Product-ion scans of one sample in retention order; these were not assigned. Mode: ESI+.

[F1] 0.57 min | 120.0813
# abundant (over 50%)
103.0549
# less abundant (15 to 50%)
91.0582,102.0494,118.0882,120.0821
# low abundance (up to 15%)
92.0549,93.0588,104.0619,105.0559,107.0825,117.0554,118.0636

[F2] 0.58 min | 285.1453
# abundant (over 50%)
197.0924,241.0810
# less abundant (15 to 50%)
152.0574,179.0854,225.1208,226.1276,270.1205,285.1447
# low abundance (up to 15%)
119.0607,136.0746,137.0727,143.0784,147.0878,166.0571,170.0600,180.0961,198.0919,211.1078,214.0835,223.1076,248.1024,283.1708

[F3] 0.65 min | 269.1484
# abundant (over 50%)
269.1496
# less abundant (15 to 50%)
101.0590,109.0766,112.0781,120.0863,123.0905,137.0432,138.0546,149.1083,161.0630,162.0827,163.0829,168.0622,169.0954,179.1504,206.0902,221.0902,223.1488,224.1376,251.1405,267.1349,267.1621

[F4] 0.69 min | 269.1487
# abundant (over 50%)
135.0894,137.0430,138.0544,168.0629,169.0968,269.1462
# less abundant (15 to 50%)
95.0443,108.0804,110.0711,136.0738,150.0547,152.0734,159.0851,165.1013,167.0797,179.1519,190.0968,194.0811,207.1117,235.1532,267.1357,267.1700

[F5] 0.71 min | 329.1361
# abundant (over 50%)
160.0725,178.0860,196.0961,224.0894,247.1053,293.1121,311.1264
# less abundant (15 to 50%)
132.0780,136.0735,139.0795,164.0806,168.1053,170.0642,174.0880,186.0837,186.1185,187.0880,196.1386,206.0799,233.0916,242.1151,327.1811

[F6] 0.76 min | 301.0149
# abundant (over 50%)
186.0885,221.0580
# less abundant (15 to 50%)
108.0682,185.0814,223.0536
# low abundance (up to 15%)
107.0613,110.0736,116.0652,144.1010,159.0799,169.0624,170.0705,187.0930,195.0098,204.0307,206.0291,209.1225,213.1330,219.0411,222.0613,283.1357,299.1590

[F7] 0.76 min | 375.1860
# abundant (over 50%)
375.1861
# less abundant (15 to 50%)
130.0468,146.0925,197.1083,216.0952,373.1664,373.1813,373.1971
# low abundance (up to 15%)
102.0546,110.0717,129.1033,132.0990,141.1079,157.0593,167.0480,168.0672,181.0565,183.0823,183.1115,236.1248,240.0941,357.1795

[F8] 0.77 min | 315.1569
# abundant (over 50%)
110.0751,114.0639,152.0666,156.0759,185.0879,213.0974,313.1783
# less abundant (15 to 50%)
123.0914,134.0578,143.0392,149.0686,154.0929,186.0935,196.0932,198.0969,200.1057,208.1028,209.0223,212.0835,224.0967,225.1192,227.1233

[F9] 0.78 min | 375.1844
# abundant (over 50%)
375.1863
# less abundant (15 to 50%)
132.0762
# low abundance (up to 15%)
143.1168,146.0932,147.0737,153.0676,155.1118,166.0894,170.0574,173.1258,183.0884,194.0854,199.0961,210.0852,214.0859,244.1073,245.1188,258.1105,282.1040,340.1404,359.1781,373.1776

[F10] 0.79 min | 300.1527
# abundant (over 50%)
186.0880,221.0572
# less abundant (15 to 50%)
107.0607,108.0684,185.0809,187.0924,204.0313
# low abundance (up to 15%)
116.0702,144.1038,154.0873,159.0763,166.0925,169.0649,170.0695,185.1622,206.0282,219.0456,222.0645,223.0560,242.1020,253.1545,300.1527

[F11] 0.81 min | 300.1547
# abundant (over 50%)
185.0820,186.0892,221.0583
# less abundant (15 to 50%)
108.0696,169.0627,204.0314,223.0555,300.1556
# low abundance (up to 15%)
107.0603,138.0829,158.0779,159.0787,170.0713,171.0727,182.0882,187.0923,206.0286,219.0404,222.0582,227.0880,240.0797,282.1397

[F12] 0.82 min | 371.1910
# abundant (over 50%)
371.1908
# less abundant (15 to 50%)
146.0919,311.1585
# low abundance (up to 15%)
110.0741,130.0496,130.0828,138.0518,148.0607,163.0382,166.0909,174.1010,181.1046,182.0991,196.1055,200.0925,205.1156,207.1051,227.1118,270.1212,271.1411,312.1661,369.2076

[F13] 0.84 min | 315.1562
# abundant (over 50%)
114.0670,125.0717,136.0396,182.1060,209.0923,211.1091,224.1019,225.1239,286.1494,313.1797
# less abundant (15 to 50%)
129.1026,132.1002,133.0814,140.0875,156.0664,167.0772,185.0907,193.0996,197.0970,209.1233,271.1489,298.0726

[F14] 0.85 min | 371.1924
# abundant (over 50%)
371.1911
# less abundant (15 to 50%)
146.0966,369.2094
# low abundance (up to 15%)
126.0873,138.0568,164.0751,165.0615,168.0879,182.0955,194.0851,200.0975,202.1161,207.1125,208.0650,210.1205,212.0905,218.0949,223.1136,251.1129,268.0615,311.1789,353.1821

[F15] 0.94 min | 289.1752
# abundant (over 50%)
189.1215,289.1758
# less abundant (15 to 50%)
94.0667,100.0752,101.0599,109.0774,110.0715,118.0862,138.0536,141.0707,150.1104,159.0907,178.0965,179.0786,180.0324,196.1066,201.1235,202.0841,210.0842,241.1142,245.0987,249.1263

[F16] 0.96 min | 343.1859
# abundant (over 50%)
341.1750,343.1841
# less abundant (15 to 50%)
110.0700,111.0508,116.0722,129.0969,161.0598,164.1059,168.0748,178.0924,178.1210,183.1113,185.1608,192.1059,197.0666,261.1194,284.0764,284.1308,285.1336,296.0552,327.1466,341.1317

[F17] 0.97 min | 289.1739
# abundant (over 50%)
101.0590,143.1186,189.1248,289.1749
# less abundant (15 to 50%)
110.0704,114.0549,115.0518,120.0790,129.1023,144.1018,151.0825,152.0529,159.0284,162.0887,163.1215,170.0567,182.0836,189.0406,196.1075,204.1041,240.1342,244.1041

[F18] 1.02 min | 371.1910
# abundant (over 50%)
371.1902
# less abundant (15 to 50%)
200.1030
# low abundance (up to 15%)
110.0661,111.0455,130.0863,146.0921,152.0675,164.0663,165.0499,181.0993,189.0465,190.0908,197.1054,207.0999,225.1257,234.0812,241.1026,268.1225,283.1408,351.1529,355.1962,369.1750

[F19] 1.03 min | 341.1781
# abundant (over 50%)
341.1768
# less abundant (15 to 50%)
110.0695,178.0919,195.1180,224.1125,267.1400,339.1584
# low abundance (up to 15%)
130.1062,148.0690,156.0745,164.1052,165.0512,182.0720,200.0987,207.1028,209.1255,226.1080,233.1141,239.1445,241.1148,305.1417,339.1876

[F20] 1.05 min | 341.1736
# abundant (over 50%)
102.0537,103.0562,110.0716,120.0797,148.0764,162.0876,164.0682,169.0724,178.1213,182.0933,195.1140,198.1064,210.1203,213.1322,222.0789,223.1125,231.1724,243.1450,264.1149,285.1586,323.1181,339.1617

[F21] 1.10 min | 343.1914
# abundant (over 50%)
285.1324,341.1824
# less abundant (15 to 50%)
94.0663,126.0519,127.0393,161.1149,175.0900,180.0962,184.0406,184.0768,186.1044,188.0627,196.1053,210.1243,226.1089,227.0776,241.1223,284.1286,297.1470,299.1887,300.0789,324.1395

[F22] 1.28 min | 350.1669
# abundant (over 50%)
290.1431,350.1666
# less abundant (15 to 50%)
120.0806,136.0718,136.0973,140.0975,163.1199,171.0856,189.0833,214.0851,230.0836,245.1306,256.0983,272.1383,274.1485,291.1429,314.1467,320.1619,331.1354,332.1660,348.1310,348.1684

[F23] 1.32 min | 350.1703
# abundant (over 50%)
350.1696
# less abundant (15 to 50%)
110.0722,120.0790,124.0770,129.0979,136.0746,167.0798,174.1052,181.1094,205.0996,254.0808,256.1210,272.1399,290.1449,320.1613,331.1198
# low abundance (up to 15%)
142.0862,152.0674,163.0380,207.1134,216.1099,332.1534

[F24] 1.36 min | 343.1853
# abundant (over 50%)
223.1081,241.1173,341.1697,343.1866
# less abundant (15 to 50%)
99.0425,129.0959,130.0614,141.0657,149.1078,156.0822,165.0508,178.0789,183.0852,184.0505,199.0548,229.1174,242.1127,251.0856,254.0883,263.1282,298.1351,318.1715

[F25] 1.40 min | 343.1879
# abundant (over 50%)
341.1709,343.1842
# less abundant (15 to 50%)
107.0497,110.0714,123.0546,140.0720,161.1024,177.0585,182.0946,183.1143,202.0984,206.0748,209.0852,210.1169,223.1122,234.1266,241.1189,242.1167,243.1317,285.1400,326.1281,341.2088

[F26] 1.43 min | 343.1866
# abundant (over 50%)
341.1776,343.1871
# less abundant (15 to 50%)
120.0817,141.1051,144.0816,148.0445,149.1103,178.0869,180.1031,182.0940,187.1052,188.0967,196.0607,196.0928,201.1196,207.1127,215.9570,216.1264,226.1174,243.1323,310.1201,341.1086

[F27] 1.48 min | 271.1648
# abundant (over 50%)
271.1625
# less abundant (15 to 50%)
110.0702,120.0809,121.0691,124.0705,129.0986,132.0664,136.0762,148.0774,150.0893,155.0837,163.1220,164.0663,166.0789,169.0957,173.1106,200.1086,209.1069,223.0977,227.0737,256.1031,269.1388

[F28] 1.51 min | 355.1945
# abundant (over 50%)
355.1975
# less abundant (15 to 50%)
110.0662,136.0785,167.0819,236.1258,240.1267,353.1805
# low abundance (up to 15%)
144.0812,146.0622,156.0695,171.0636,208.1064,213.1045,244.0706,263.1415,269.1686,280.1086,303.0660,305.1423,335.1638,336.1540,353.1431

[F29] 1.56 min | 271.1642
# abundant (over 50%)
271.1651
# less abundant (15 to 50%)
96.0429,107.0433,118.0613,124.0736,135.0786,138.0856,155.0866,160.0694,163.0400,164.9969,166.0435,166.0938,167.0308,175.0773,178.0961,193.1012,196.1181,206.0791,243.1612,252.1417,256.1156

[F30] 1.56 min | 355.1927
# abundant (over 50%)
355.1956
# less abundant (15 to 50%)
116.0679,129.0974,134.0625,147.0928,159.0708,165.1082,200.0993,210.1117,236.1341,251.1473,261.1286,353.1649,353.1889
# low abundance (up to 15%)
136.0775,144.0790,166.0985,199.0940,214.1580,229.1563,265.1322,310.2209

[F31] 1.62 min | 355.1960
# abundant (over 50%)
355.2011
# less abundant (15 to 50%)
110.0691,129.0999,130.0885,141.0531,141.0695,144.0774,152.0732,155.0848,166.0851,168.1040,178.0936,207.1154,210.1103,211.0942,223.1031,226.1260,228.1011,236.1310,238.1205,253.1209,353.1627

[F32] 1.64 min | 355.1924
# abundant (over 50%)
355.1961
# less abundant (15 to 50%)
94.0334,110.0670,136.0725,149.0792,192.9714,195.0118,195.1115,197.1301,201.0932,209.0977,210.1164,229.0832,236.0950,236.1295,238.1145,260.1328,293.1317,295.0394,295.1782,325.1907,353.1627

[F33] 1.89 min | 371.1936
# abundant (over 50%)
371.1898
# less abundant (15 to 50%)
136.0740,283.1382,311.1678,353.1891,369.2070
# low abundance (up to 15%)
129.1010,132.0679,140.0691,144.0762,151.0890,186.0932,213.1056,241.1509,258.1612,268.1350,270.1227,282.1460,327.1548,347.1889,355.1060,369.1513

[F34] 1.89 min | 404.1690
# abundant (over 50%)
150.0578,404.1711
# less abundant (15 to 50%)
110.0709,114.0670,120.0797,122.0591,136.0775,153.0508,173.1256,193.0966,198.0769,210.0856,214.0865,225.1649,228.0672,241.0810,241.1238,249.0921,286.0928,286.1059,304.1124,402.1932

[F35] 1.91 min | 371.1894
# abundant (over 50%)
371.1901
# less abundant (15 to 50%)
136.0736,199.1813,283.1374,353.1935
# low abundance (up to 15%)
129.1032,130.0498,139.0819,145.0663,148.0584,164.1182,168.0733,175.1157,193.1144,199.0926,201.0960,224.1680,264.1133,342.1494,353.1680,355.1461,369.2101

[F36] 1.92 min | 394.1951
# abundant (over 50%)
120.0809
# less abundant (15 to 50%)
129.1004,136.0748,148.0567,162.0520,176.0757,185.0869,209.1203,219.1499,245.1246,265.1253,307.1335,347.1922,360.1194,391.2324
# low abundance (up to 15%)
195.1151,224.0838,244.1226,286.0290,317.1165,365.1987,376.1570

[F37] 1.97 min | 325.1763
# abundant (over 50%)
207.1108,210.1116,325.1731
# less abundant (15 to 50%)
107.0566,110.0665,120.0821,122.0944,129.1055,136.0753,146.0580,189.1018,203.1137,204.0630,208.1151,216.1056,225.1227,234.1611,235.1389,268.1326,279.1495,305.1603,323.1603

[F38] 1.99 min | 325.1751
# abundant (over 50%)
207.1109,210.1088
# less abundant (15 to 50%)
101.0615,107.0612,123.0459,136.0722,148.0584,164.1073,165.0471,165.1017,178.0882,179.1204,181.0609,189.0975,197.0821,208.1126,211.1179,225.1226,263.1012,289.1470,323.1661,325.1736

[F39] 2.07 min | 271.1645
# abundant (over 50%)
271.1650
# less abundant (15 to 50%)
108.0833,122.0601,126.0929,127.0523,136.0728,138.0947,154.0840,157.0791,167.0481,169.0737,169.0959,175.0979,184.0857,199.1280,200.0719,201.0559,212.0663,213.0418,228.1182,238.0485,265.7241

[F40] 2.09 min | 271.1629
# abundant (over 50%)
271.1646
# less abundant (15 to 50%)
100.0750,110.0716,120.0759,121.0640,129.1035,136.0741,152.0686,168.0966,171.1129,182.0794
# low abundance (up to 15%)
108.0784,137.9985,150.0556,165.0956,166.0855,170.0480,182.1000,198.1103,226.1204,251.1353,252.1071

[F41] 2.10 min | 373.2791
# abundant (over 50%)
200.1041,283.1374,371.1902
# less abundant (15 to 50%)
103.0543,129.1005,130.1004,153.0007,169.0979,184.1055,184.1336,185.0941,185.1227,196.0880,203.0783,261.1370,269.0866,284.1452,311.1417,311.1741,323.1271,327.1483,330.1480

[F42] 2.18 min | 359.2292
# abundant (over 50%)
182.1275,183.1114
# less abundant (15 to 50%)
129.0650,129.1034,137.0579,138.0895,155.1183,157.0986,163.0350,173.0527,177.0448,184.1027,197.1269,199.0234,210.1182,217.1001,218.0413,219.1429,229.1230,250.0735,313.1626,357.1851

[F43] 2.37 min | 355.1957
# abundant (over 50%)
355.1993
# less abundant (15 to 50%)
139.0872
# low abundance (up to 15%)
105.0660,110.0669,127.0348,137.0703,143.1158,155.0802,173.0892,175.1284,195.1146,196.1275,209.0868,209.1265,215.0712,217.0963,220.1071,227.1561,237.1311,255.1463,337.1897,353.1722

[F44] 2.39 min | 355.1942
# abundant (over 50%)
355.1972
# low abundance (up to 15%)
104.0538,120.0792,122.0594,129.0975,143.1204,177.1041,185.1036,186.0949,190.0589,222.1068,240.1270,242.1193,252.1214,254.1391,269.1571,276.1360,289.0898,292.1304,294.1132,339.1757,353.1714

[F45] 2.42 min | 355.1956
# abundant (over 50%)
355.1974
# low abundance (up to 15%)
129.1026,133.0963,136.0744,156.1047,158.0916,164.0322,164.1116,178.0902,185.0831,197.1235,211.0754,215.1388,221.1286,237.1107,238.1263,252.1288,269.1539,295.1329,308.0922,337.1879,339.1827

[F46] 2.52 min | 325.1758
# abundant (over 50%)
207.1130,325.1749
# less abundant (15 to 50%)
189.1018
# low abundance (up to 15%)
100.0756,101.0617,107.0605,108.0439,129.1001,132.0829,136.0756,140.0524,146.0973,147.0919,159.0849,161.1073,163.0781,182.0847,182.1163,208.1153,209.1202,210.1114,225.1227

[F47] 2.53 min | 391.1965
# abundant (over 50%)
120.0791,136.0775,389.1885
# less abundant (15 to 50%)
129.1052,130.0647,138.0529,141.0672,154.0890,166.0868,173.0899,180.0661,180.1024,182.0605,197.1240,220.1346,231.1072,254.1012,257.1215,278.0971,347.1685,389.1569,391.1941

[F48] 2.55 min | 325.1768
# abundant (over 50%)
207.1128,325.1755
# less abundant (15 to 50%)
189.1029,208.1138
# low abundance (up to 15%)
101.0602,107.0611,120.0801,129.1031,136.0757,163.0440,164.0701,175.1214,182.0824,182.1168,184.0423,190.1014,193.0985,207.1461,210.1104,225.1236,268.1233,323.1817

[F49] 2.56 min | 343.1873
# abundant (over 50%)
343.1874
# less abundant (15 to 50%)
101.0617,135.1112,136.0792,141.0994,157.0623,180.0989,186.1212,190.0873,195.1128,207.1137,323.1682,324.1310
# low abundance (up to 15%)
152.0688,206.1137,213.0990,225.1268,239.0759,242.1893,243.1356,301.1706,341.2048

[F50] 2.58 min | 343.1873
# abundant (over 50%)
343.1843
# less abundant (15 to 50%)
182.0809,183.0846,200.1372,210.1095,224.0871,224.1117,267.1016,341.1590
# low abundance (up to 15%)
124.0735,133.0356,135.0448,152.1115,162.0905,163.0448,180.0923,198.0656,201.1260,222.0770,283.0946,325.1745,326.1461

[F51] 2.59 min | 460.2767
# abundant (over 50%)
159.1130,187.1060
# less abundant (15 to 50%)
129.1043,136.0740,142.0846,161.0901,173.1260,185.1257,185.1596,187.1430,201.1216,203.1054,206.0736,218.1474,228.1703,255.1464,272.0847,302.1210,375.0012,441.1356,458.1831,458.2587

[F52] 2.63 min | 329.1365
# abundant (over 50%)
120.0788,136.0742,149.0721,176.0914,189.1029,196.0862,210.1110,226.0886,233.0929,279.0966,327.1919
# less abundant (15 to 50%)
135.0587,150.0776,161.0732,164.0899,175.0858,180.0933,181.0607,205.0957,207.0724,211.0738,253.1152

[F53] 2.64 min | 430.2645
# abundant (over 50%)
143.1188,171.1143
# less abundant (15 to 50%)
112.0784,129.1026,144.1226,147.0784,153.1020,200.1013,213.1634,228.1332,309.1281,428.1994
# low abundance (up to 15%)
136.0735,179.0727,186.1231,194.0827,203.0971,225.0870,285.1483,298.1508,298.1774,315.1397

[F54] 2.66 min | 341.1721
# abundant (over 50%)
341.1670
# less abundant (15 to 50%)
120.0826,129.1011,138.0600,141.1055,146.0590,157.0639,163.0378,166.0507,181.0471,191.0929,205.0975,213.1185,221.1221,223.1064,244.1361,255.0679,281.1473,283.0506,296.1954,324.1223,339.2025

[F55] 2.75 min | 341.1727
# abundant (over 50%)
339.1937,341.1737
# less abundant (15 to 50%)
110.0719,129.1037,136.0786,147.0444,152.0685,162.0922,181.1055,196.0712,196.0884,205.1006,207.1034,214.0933,223.1113,226.1104,255.0700,259.1451,265.0528,283.0620,323.1656,324.1758

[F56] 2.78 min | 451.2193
# abundant (over 50%)
451.2175
# less abundant (15 to 50%)
120.0806,123.0435,129.1050,132.0740,136.0750,152.0694,158.0953,173.0622,187.0724,191.1217,198.1186,207.1105,214.0851,217.1315,221.1299,228.1320,272.1332,277.1282,303.1618,434.1707,449.1982

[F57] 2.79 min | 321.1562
# abundant (over 50%)
203.0932,321.1550
# less abundant (15 to 50%)
129.1028,176.0738,185.0779,219.1149,221.1025,303.1451,319.1649
# low abundance (up to 15%)
114.0577,120.0781,148.0769,152.0804,163.0868,174.0906,175.0962,216.0590,222.1069,233.0414,241.0962,277.1487,301.1148

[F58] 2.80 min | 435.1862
# abundant (over 50%)
121.0649,370.1579,435.1870
# less abundant (15 to 50%)
120.0816,136.0764,149.0603,150.0579,150.0929,183.1166,187.1065,197.1302,205.0540,205.0780,217.1139,221.1291,223.0750,231.1160,258.0782,301.1235,387.2017,388.2007,433.2004

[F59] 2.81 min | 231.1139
# abundant (over 50%)
143.0734,158.0967
# less abundant (15 to 50%)
130.0658,144.0789,156.0807,168.0809
# low abundance (up to 15%)
115.0550,117.0590,118.0655,142.0667,146.0597,154.0656,155.0709,157.0881,159.0994,167.0728,169.0862,170.0930,172.0751,188.0710,196.0759,214.0867

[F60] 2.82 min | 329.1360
# abundant (over 50%)
149.0711,176.0954,211.0714,233.0917,279.0978
# less abundant (15 to 50%)
150.0775,151.0880,160.0774,161.0737,165.0664,181.0602,187.0858,189.1018,195.0768,196.0862,205.0980,207.0756,207.1123,226.0943,235.1079,253.1196,265.1185

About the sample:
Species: Homo sapiens
MS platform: maXis
Study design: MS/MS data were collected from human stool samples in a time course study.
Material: stool
Method: maXis instrument, MS/MS
Data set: Human Stool Study from Human Stool
